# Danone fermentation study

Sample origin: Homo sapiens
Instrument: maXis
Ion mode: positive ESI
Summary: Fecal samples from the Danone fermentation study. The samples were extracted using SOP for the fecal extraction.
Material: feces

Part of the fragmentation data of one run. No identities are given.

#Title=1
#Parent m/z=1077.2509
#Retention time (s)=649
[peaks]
158.9651=12
211.0914=12
226.9509=94
362.9208=44
430.9173=27
505.3358=13
566.8896=14
702.8671=13
838.8063=16
994.5970=14
1013.2448=12
1048.2290=16
1052.7213=12
1066.3942=12
1074.2819=13
1074.7742=13
1075.7257=157
1077.2478=1000

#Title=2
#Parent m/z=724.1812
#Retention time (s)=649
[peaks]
244.1671=125
344.8990=130
385.2258=118
389.2461=116
505.3235=144
563.3785=151
679.4544=140
685.4413=1000
686.4557=303
699.4709=116
709.9865=120
718.1761=125
721.5055=184
721.5715=225
722.4711=116
722.5717=130
724.1780=253

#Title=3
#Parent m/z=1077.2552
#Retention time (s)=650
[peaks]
158.9662=19
216.9184=13
226.9513=51
243.9393=17
362.9311=33
430.9077=18
498.8978=17
634.8652=12
680.4413=12
702.8588=13
746.3160=13
770.8415=17
1046.6923=13
1047.7272=13
1073.7369=14
1074.2437=17
1075.7170=131
1077.2474=1000

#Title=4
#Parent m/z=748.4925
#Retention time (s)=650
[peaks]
226.9504=84
676.5813=74
677.5806=93
678.5934=62
724.8192=48
725.1439=45
725.4963=916
725.8316=1000
726.1627=701
726.5011=309
726.8322=230
727.1667=41
744.4875=42
744.5607=40
744.8336=151
745.1561=118
745.5687=72
746.6411=47

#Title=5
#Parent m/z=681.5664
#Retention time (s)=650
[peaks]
135.0040=20
337.1031=207
338.1030=95
343.2240=20
365.0636=15
365.1333=332
366.1403=87
401.2637=26
554.8846=21
632.4144=29
665.7189=16
678.4067=38
678.6160=22
679.2786=24
679.4131=17
679.4500=27
679.5790=29
681.5639=1000

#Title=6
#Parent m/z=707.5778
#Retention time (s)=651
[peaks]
137.1084=20
158.9642=33
176.1327=17
226.9498=76
365.1336=122
366.1443=35
430.9130=28
686.1179=16
686.7822=24
704.4726=41
704.5521=19
704.8202=17
704.9780=27
705.3810=19
705.4738=90
705.5869=17
705.8041=98
707.5770=1000

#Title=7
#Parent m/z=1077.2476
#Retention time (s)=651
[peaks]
158.9612=14
159.1369=12
226.9523=66
294.9393=19
362.9226=48
430.9069=35
573.3793=12
770.8327=22
795.5326=15
838.8334=13
957.2093=12
1046.6833=13
1046.7767=15
1047.2405=14
1073.5995=12
1074.7689=24
1075.7227=83
1077.2485=1000

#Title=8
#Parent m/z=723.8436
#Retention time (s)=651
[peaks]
226.9557=379
247.8288=209
351.7247=221
438.2903=352
445.2805=294
447.2981=348
505.3321=260
685.4333=1000
686.4324=494
720.4728=206
721.5995=251
723.8329=255

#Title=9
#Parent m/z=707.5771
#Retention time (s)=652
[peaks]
158.9624=25
226.9516=78
274.2035=12
298.9704=18
362.9233=23
365.1336=116
366.1415=28
430.8995=16
687.1356=13
690.4716=13
704.0669=12
704.4792=31
704.5478=21
704.9602=17
705.4596=92
705.7325=21
705.8098=53
707.5762=1000

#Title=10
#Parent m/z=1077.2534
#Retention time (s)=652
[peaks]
158.9622=16
226.9484=57
362.9221=25
372.2386=13
430.9146=21
726.9965=12
795.5475=16
807.5993=11
853.6006=11
953.1494=13
1035.8506=11
1074.2590=22
1074.7308=17
1074.7622=20
1075.2520=14
1075.5870=20
1075.7251=59
1077.2477=1000

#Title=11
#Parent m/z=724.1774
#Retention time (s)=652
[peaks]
117.0907=165
226.9484=315
247.8271=165
302.2143=156
371.2446=156
447.2888=192
467.3078=302
496.3353=170
516.3401=194
621.4171=229
685.4317=1000
686.4373=423
687.4384=167
721.5009=308
721.5820=364
722.5223=176
722.5608=170
724.1699=355

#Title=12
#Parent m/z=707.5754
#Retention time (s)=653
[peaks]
158.9627=27
163.0001=16
200.9484=27
226.9517=81
227.9551=22
298.9745=22
362.9260=18
365.1377=124
366.1415=33
425.1569=16
425.3261=15
687.1202=21
704.4675=34
704.9747=27
705.4633=79
705.7980=85
705.9598=23
707.5764=1000

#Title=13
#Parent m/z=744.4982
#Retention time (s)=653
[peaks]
115.0750=33
226.9521=126
270.9740=37
336.9930=44
401.2303=34
710.2939=34
724.8113=45
725.3084=37
725.4968=925
725.8302=1000
726.1629=845
726.5015=338
726.8366=167
727.5712=34
741.5742=63
742.5027=39
742.8389=52
744.4958=561

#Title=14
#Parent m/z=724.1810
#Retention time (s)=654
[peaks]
87.0431=206
215.1466=214
389.2560=401
438.2838=271
447.2860=216
496.3231=253
583.3922=242
679.4612=276
685.4284=1000
686.4295=411
709.7478=279
710.4947=224
721.5018=461
721.5764=245
722.5008=206
722.5551=255
724.1810=627

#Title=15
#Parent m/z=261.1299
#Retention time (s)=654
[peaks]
90.9748=10
147.0657=13
204.1044=10
237.9947=9
246.1524=11
258.8079=11
261.1301=1000

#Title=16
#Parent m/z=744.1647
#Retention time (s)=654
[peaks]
134.9993=40
200.9456=33
226.9489=81
715.8918=39
724.8033=36
725.4970=876
725.7198=58
725.8306=1000
726.1664=512
726.2693=42
726.5021=253
726.8434=102
741.1481=48
741.4935=61
741.5669=34
741.6056=43
742.5107=51
744.1644=784

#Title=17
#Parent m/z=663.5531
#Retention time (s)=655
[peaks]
158.9601=27
175.0692=26
226.9510=105
252.8682=26
301.1575=28
311.3044=22
333.2182=25
355.2327=23
362.9334=43
365.0077=20
430.9145=25
659.9550=22
660.5182=47
661.4474=148
661.5247=45
661.7946=131
661.9177=21
663.5546=1000

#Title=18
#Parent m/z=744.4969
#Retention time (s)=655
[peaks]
200.9516=53
226.9521=82
345.2291=45
362.9286=46
401.2247=63
430.9136=49
676.5823=42
703.5230=57
725.3602=37
725.4994=806
725.8351=1000
726.1696=600
726.4930=195
726.8361=89
741.9857=40
742.5712=52
742.8536=47
744.5012=890

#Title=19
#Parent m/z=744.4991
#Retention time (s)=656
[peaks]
226.9524=118
401.2282=53
430.9179=31
603.4016=36
703.5076=42
724.8226=68
725.1222=39
725.1614=41
725.4976=706
725.8344=862
726.1720=579
726.5059=257
726.8271=33
741.6050=35
742.5120=78
742.5693=33
742.8356=34
744.5006=1000

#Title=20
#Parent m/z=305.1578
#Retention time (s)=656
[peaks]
91.0489=41
168.9695=34
190.0235=32
191.0294=26
203.1133=30
212.2314=22
212.2442=28
213.2438=30
303.0949=28
303.1462=36
305.1597=1000

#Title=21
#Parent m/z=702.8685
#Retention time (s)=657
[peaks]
158.9643=338
226.9512=1000
227.9579=89
294.9399=90
362.9290=186
365.1353=123
417.2604=67
421.3195=55
430.9144=649
498.9047=133
566.8809=83
567.8947=46
669.9418=56
698.9678=83
699.4646=128
699.5522=55
699.9613=42
700.4791=57

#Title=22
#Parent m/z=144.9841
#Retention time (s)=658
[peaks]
121.9662=1000
131.9613=111
144.9822=321

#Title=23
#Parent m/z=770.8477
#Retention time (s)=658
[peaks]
158.9658=172
226.9500=1000
294.9368=116
362.9244=194
430.9142=224
498.8969=241
566.8922=180
725.4978=182
725.8328=242
726.1633=161
726.5073=90
744.1733=111
744.4896=275
744.8412=250
745.1664=127
745.5202=134
768.8670=119
769.1901=167

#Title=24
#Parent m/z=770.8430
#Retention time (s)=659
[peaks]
158.9638=216
226.9499=1000
362.9257=143
430.9165=216
498.9069=156
499.9017=51
566.8821=88
634.8690=63
725.4896=71
725.8391=174
726.1660=134
744.1642=143
744.4925=119
744.8298=264
745.1708=208
745.5025=70
768.8554=61
769.1796=103

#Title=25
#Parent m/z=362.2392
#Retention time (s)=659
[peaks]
90.9748=285
158.9628=557
163.0773=31
226.9504=773
227.9551=51
293.1346=24
318.0829=26
360.2065=49
360.3594=62
362.2403=1000

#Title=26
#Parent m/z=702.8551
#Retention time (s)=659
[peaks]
158.9628=338
226.9513=1000
294.9364=40
309.2679=41
361.2375=57
362.8914=52
362.9261=220
365.1363=79
430.9099=367
432.9150=46
498.9019=210
566.8875=94
632.5538=69
634.8643=48
699.4691=114
699.5554=59
699.6450=48
701.0478=37

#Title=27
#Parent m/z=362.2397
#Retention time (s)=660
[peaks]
90.9770=327
132.9875=10
149.0244=13
158.9396=34
158.9640=220
226.9511=316
231.9982=14
362.2408=1000

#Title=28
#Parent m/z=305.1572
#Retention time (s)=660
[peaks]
80.0414=14
91.0537=72
161.0722=12
168.0421=24
173.0079=12
180.7840=11
207.1271=11
212.2343=58
260.1393=14
302.1151=14
303.1068=21
305.1557=1000

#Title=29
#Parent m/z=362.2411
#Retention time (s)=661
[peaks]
90.9771=99
91.0553=7
96.8668=10
158.9643=164
159.9672=12
163.0830=8
175.1050=7
184.0685=9
226.9508=207
227.9513=22
315.1683=8
321.1420=8
360.2498=10
360.3675=17
362.2415=1000

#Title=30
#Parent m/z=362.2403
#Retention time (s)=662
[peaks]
90.9761=648
91.0554=31
124.9354=24
158.9638=414
226.9034=27
226.9499=771
227.8998=25
227.9503=37
269.3022=24
360.3658=31
362.2413=1000

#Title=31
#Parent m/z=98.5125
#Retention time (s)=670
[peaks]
74.9529=44
86.9834=38
87.0049=872
88.0039=52
90.9491=159
96.0103=1000
97.0102=115

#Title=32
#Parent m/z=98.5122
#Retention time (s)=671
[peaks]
74.9511=75
77.9971=33
85.0011=50
87.0047=1000
90.9486=60
96.0090=873
97.0063=88

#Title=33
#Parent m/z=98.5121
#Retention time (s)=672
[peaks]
78.0018=89
86.0069=42
87.0049=1000
90.9457=107
95.0110=37
96.0091=906
96.0759=39
96.1160=31
97.0086=203

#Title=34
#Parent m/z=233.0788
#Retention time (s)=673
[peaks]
98.9867=53
113.9634=94
131.0342=50
154.0272=48
188.9218=212
193.9307=109
204.9381=57
209.0344=57
209.0663=65
209.9480=67
210.8941=59
210.9257=53
211.9383=214
212.9816=48
215.0146=46
218.0661=67
229.0375=48
233.0754=1000

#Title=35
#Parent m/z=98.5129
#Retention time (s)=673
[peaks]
77.9999=44
85.9994=34
87.0044=1000
88.0044=132
90.9482=40
95.0099=49
96.0096=684
97.0108=110

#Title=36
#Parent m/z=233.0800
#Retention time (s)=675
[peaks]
105.0321=317
108.9586=279
148.9554=288
152.0516=298
162.8996=279
167.9497=346
180.9090=404
181.1357=365
187.9261=308
188.9208=605
191.9324=279
193.9259=423
209.9460=413
210.9387=461
211.9394=1000
227.9787=327
228.9652=336
229.9471=481

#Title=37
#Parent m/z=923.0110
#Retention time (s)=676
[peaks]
227.9222=76
245.9383=121
247.9322=233
250.9135=161
291.9425=59
321.9276=98
341.9377=72
433.9344=57
451.9534=92
453.9495=82
454.9388=97
545.9542=81
565.9712=203
677.9760=369
678.9435=50
789.9937=657
790.9838=139
923.0165=1000

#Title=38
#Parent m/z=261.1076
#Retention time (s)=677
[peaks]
96.9392=488
105.0333=878
118.9637=561
138.1024=488
142.9696=609
154.9436=829
162.0006=585
179.0003=609
184.8971=536
185.9179=756
203.1092=1000
208.8880=731
211.8638=780
229.9557=829
233.7404=561
233.9351=658
235.1083=756
245.9084=585

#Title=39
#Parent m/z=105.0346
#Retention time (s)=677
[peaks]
77.0380=76
89.0022=124
95.0459=54
97.0079=70
99.0126=70
105.0331=1000

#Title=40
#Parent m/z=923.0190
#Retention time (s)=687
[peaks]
246.9178=97
247.9326=230
250.9135=139
319.9366=91
321.9310=159
431.9479=81
433.9448=67
451.9479=82
453.9467=65
565.9611=223
657.9653=69
675.9843=62
677.9781=267
678.9673=95
769.9841=70
789.9856=604
790.9991=80
923.0149=1000

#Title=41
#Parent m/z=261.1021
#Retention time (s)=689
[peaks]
106.0329=390
109.0651=561
188.9173=415
190.9549=1000
195.9678=756
202.9447=537
213.9802=854
214.9854=512
217.0475=756
225.9551=732
228.9708=683
236.9424=781
237.9149=1000
254.8534=586

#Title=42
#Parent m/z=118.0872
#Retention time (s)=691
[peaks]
77.9418=90
82.0615=75
90.9490=49
94.9433=54
96.9433=41
99.0804=64
105.8851=113
115.9658=54
118.0868=1000

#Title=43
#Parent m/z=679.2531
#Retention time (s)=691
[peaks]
105.0333=55
236.9045=55
299.9094=51
337.1054=422
338.1017=87
365.1360=1000
366.1068=61
366.1425=195
366.1990=74
372.0426=53
374.2466=53
412.2242=64
426.7914=64
534.7566=55
558.8274=68
594.3685=72
617.7173=59
660.2654=57

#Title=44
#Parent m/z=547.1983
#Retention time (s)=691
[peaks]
133.9625=162
180.0041=103
245.9519=69
288.8784=81
336.9677=81
337.1053=1000
338.1095=252
342.2638=78
392.7819=65
401.0630=62
416.0371=69
427.3338=87
466.6979=81
500.1376=75
508.6522=87
518.2180=93
521.8990=75
526.9535=78

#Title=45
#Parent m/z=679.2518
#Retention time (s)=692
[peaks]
181.0028=62
314.8649=78
337.0526=68
337.1030=470
338.1257=96
339.1240=55
365.1340=1000
366.1439=299
402.8564=62
430.8524=73
456.1111=55
472.6542=107
477.7653=70
486.0078=55
510.0022=62
560.5376=60
588.9063=101
589.5453=60

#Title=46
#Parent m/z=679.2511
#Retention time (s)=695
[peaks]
247.8979=51
337.0211=53
337.1057=902
338.1049=111
365.1384=1000
365.4152=77
366.1399=385
443.8926=70
460.4573=79
479.8887=53
487.1298=77
487.2246=75
493.2621=66
498.9344=79
600.7067=77
612.4745=60
617.6898=62
660.9827=56

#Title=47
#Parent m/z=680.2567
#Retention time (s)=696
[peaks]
101.0584=68
303.1647=66
337.1055=438
338.0863=59
338.1176=72
340.6926=46
364.9955=59
365.0742=46
365.1357=1000
366.1458=156
488.8110=46
542.6705=53
569.1736=46
582.1302=50
594.8442=46
604.6718=50
617.5206=59
625.6602=46

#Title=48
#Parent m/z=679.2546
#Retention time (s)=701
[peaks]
149.0365=69
150.0640=62
337.0355=67
337.1047=405
338.1145=118
350.9797=72
363.2932=62
364.9917=77
365.1346=1000
366.1431=277
368.7832=74
403.7345=67
427.4738=82
432.1601=82
532.2045=77
555.2714=62
570.9823=95
587.2083=77

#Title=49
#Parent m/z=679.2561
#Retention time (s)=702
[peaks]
105.0330=60
169.0476=54
211.0905=58
337.1067=938
338.1047=141
362.7733=37
365.1342=1000
366.1402=421
367.1163=43
407.0393=41
430.9720=47
439.1312=47
485.0692=39
520.5267=41
535.5352=43
574.9590=45
626.2728=41
632.8636=71

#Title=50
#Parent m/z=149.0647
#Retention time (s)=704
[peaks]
99.0007=69
105.0326=1000
119.9699=86
121.9691=116
122.0206=129
124.9764=90
130.9665=86
134.0954=90
135.1049=116

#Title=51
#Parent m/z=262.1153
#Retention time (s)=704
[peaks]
95.0491=767
105.0133=734
105.0352=633
175.0562=1000
179.9666=567
213.9095=700
215.0368=934
219.9346=767
224.9028=867
227.1667=900
253.9423=767
260.1068=800

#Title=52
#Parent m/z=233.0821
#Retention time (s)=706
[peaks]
105.0174=250
105.0324=1000
135.0835=317
145.0168=192
155.9737=260
163.0265=394
165.0404=221
170.9119=231
180.0022=202
186.9321=192
197.1099=192
204.9250=192
206.0467=269
209.0631=337
209.9554=173
211.9466=163
215.0216=663
228.9510=163

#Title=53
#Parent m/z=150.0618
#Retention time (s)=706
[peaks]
80.9927=92
105.0325=792
106.0293=131
121.1028=102
135.1046=505
146.0247=121
150.0637=1000

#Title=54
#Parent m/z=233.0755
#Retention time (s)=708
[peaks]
97.0637=36
105.0316=23
132.9722=24
139.0547=27
155.1139=60
170.9127=60
178.9887=26
183.0194=37
192.9769=22
193.9247=24
197.0188=36
205.9395=53
209.0683=40
215.0251=127
229.9309=28
233.0777=1000

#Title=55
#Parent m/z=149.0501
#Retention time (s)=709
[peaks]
77.0379=68
81.0731=84
83.0250=58
88.9535=64
105.0344=1000
106.0360=232
130.9683=84
134.0389=106
135.1025=170
138.0400=100

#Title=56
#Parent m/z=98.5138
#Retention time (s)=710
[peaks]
87.0031=679
90.9485=87
95.0125=143
96.0093=1000
96.9970=131
97.0138=103

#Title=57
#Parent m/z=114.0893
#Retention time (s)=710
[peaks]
90.9474=1000
99.0665=70
100.9433=155
108.9598=119
109.0101=85
112.0397=41
114.0918=147

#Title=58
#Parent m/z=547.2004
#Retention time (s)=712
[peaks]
103.0532=50
105.0378=74
149.0561=90
233.0738=245
248.9180=46
267.1644=61
282.9544=50
308.8375=48
319.9330=63
337.1045=1000
338.1117=236
442.8744=61
451.0391=46
453.2402=55
467.8376=61
474.9884=53
526.0028=57
538.9973=61

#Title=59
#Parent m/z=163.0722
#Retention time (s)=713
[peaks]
100.9420=46
105.0331=338
106.0369=116
118.9705=59
131.0478=38
135.0477=53
144.9906=82
145.0475=57
152.9990=34
163.0759=1000

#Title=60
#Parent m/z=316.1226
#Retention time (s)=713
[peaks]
105.0341=124
149.0597=1000
150.0629=105

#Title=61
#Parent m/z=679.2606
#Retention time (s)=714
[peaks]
261.1002=41
294.1633=47
321.7121=39
337.1022=395
338.1121=36
350.1188=39
365.1368=1000
366.0660=33
366.1418=141
367.1568=55
394.9179=34
451.9538=37
504.1879=43
538.6633=40
558.4160=34
569.8837=46
580.6087=36
595.6895=46

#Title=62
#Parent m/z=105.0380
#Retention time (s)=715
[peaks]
77.0373=851
95.0497=1000

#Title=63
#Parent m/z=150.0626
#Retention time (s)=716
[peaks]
105.0334=1000
121.0284=50
122.0186=95
132.0055=127
135.1093=47
136.1084=42
145.0101=48
145.0356=40
145.0800=47
146.0342=50
150.0643=710

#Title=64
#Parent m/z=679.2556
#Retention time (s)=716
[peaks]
217.9671=39
250.9379=31
337.1057=300
338.1060=91
365.1331=1000
366.1433=157
410.9051=33
491.4476=31
502.9495=41
520.8383=31
525.0150=34
560.7814=33
609.6863=36

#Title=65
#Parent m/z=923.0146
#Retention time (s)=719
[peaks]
246.9205=35
247.9359=89
248.9183=33
299.9253=32
317.9383=36
319.9313=33
321.9284=108
341.9420=39
429.9518=37
431.9578=37
433.9404=52
453.9448=61
565.9607=101
675.9935=32
677.9742=290
789.9888=552
790.9998=46
923.0108=1000

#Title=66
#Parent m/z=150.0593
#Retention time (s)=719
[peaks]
104.0102=50
105.0331=1000
106.0343=58
107.0384=60
128.0020=62
128.0187=50
131.9321=62
134.0946=154
135.1047=218
136.1111=54
137.0127=72

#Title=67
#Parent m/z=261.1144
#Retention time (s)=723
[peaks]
154.9434=631
155.9718=631
160.9908=579
167.0525=1000
195.1152=631
207.1362=447
219.9260=631
231.9410=579
243.0957=579

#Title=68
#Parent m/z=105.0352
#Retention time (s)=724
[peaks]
77.0399=135
95.0494=242
105.0342=1000

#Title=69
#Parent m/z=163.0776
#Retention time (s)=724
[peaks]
95.0468=46
105.0025=40
105.0331=327
116.9459=42
117.9776=61
119.9724=109
127.9768=55
132.9672=42
135.9439=42
146.9354=51
148.0554=48
153.0291=53
163.0757=1000

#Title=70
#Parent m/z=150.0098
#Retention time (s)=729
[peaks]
95.0497=70
105.0339=1000
106.0376=437
122.1038=105
123.9640=131
128.0210=92
131.9998=79
135.1037=179
144.9778=105

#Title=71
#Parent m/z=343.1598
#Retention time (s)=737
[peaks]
83.0491=41
105.0325=177
106.0367=31
149.0604=31
154.9940=33
163.0364=50
163.0746=1000
163.1837=36
164.0786=277
167.9882=44
169.0852=34
185.0848=31
238.9823=45
274.8612=42
280.0161=36
317.1184=44
318.8894=36
326.0341=67

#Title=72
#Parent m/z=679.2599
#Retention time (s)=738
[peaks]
105.0305=74
233.0711=36
273.0260=45
283.8903=36
337.0415=53
337.1031=577
338.0753=42
338.1102=39
365.0681=62
365.1360=1000
366.1362=173
367.1351=39
429.7623=38
456.8220=50
458.7285=35
468.9057=33
573.5765=58
662.5386=35

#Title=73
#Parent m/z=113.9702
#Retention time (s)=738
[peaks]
90.9472=1000
90.9995=94
91.9472=44
100.9404=149
104.0136=124

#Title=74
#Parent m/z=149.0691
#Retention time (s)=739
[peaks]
77.0385=107
105.0339=1000
118.9209=59
125.0524=50
128.0193=59
135.1038=48
146.0283=42
